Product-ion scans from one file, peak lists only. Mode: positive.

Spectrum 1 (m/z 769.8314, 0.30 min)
strong (>30%): 528.8736
medium (5-30%): 62.0606 221.1077 246.8040

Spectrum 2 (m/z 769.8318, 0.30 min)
strong (>30%): 104.8733 108.9919 221.1227 230.0815 304.2493 366.7675 434.0115 605.8314

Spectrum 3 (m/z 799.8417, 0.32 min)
strong (>30%): 413.9694
medium (5-30%): 142.0043 175.0214 304.2533 417.3141 422.0593 781.1149

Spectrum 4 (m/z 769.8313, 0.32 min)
strong (>30%): 55.1304 67.3572 75.7193 79.7151 221.1143 303.5341 585.7988 598.5647

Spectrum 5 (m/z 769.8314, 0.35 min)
strong (>30%): 58.7363 60.2682 79.5161 94.3479 119.7077 142.4070 186.5353 221.1240 365.3848 379.2033

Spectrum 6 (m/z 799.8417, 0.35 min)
strong (>30%): 166.0653 207.7794 256.0303 304.2526 320.9626 325.2812

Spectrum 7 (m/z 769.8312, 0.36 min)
strong (>30%): 92.8822 244.1866 284.0338 304.2509

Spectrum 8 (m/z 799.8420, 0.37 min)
strong (>30%): 164.8880 205.0865 206.2583 238.0891 304.2423 402.8464 427.4541

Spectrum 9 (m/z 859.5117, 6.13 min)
strong (>30%): 62.0103 98.0964 124.1432 177.1217 182.0410 221.1126 826.1168
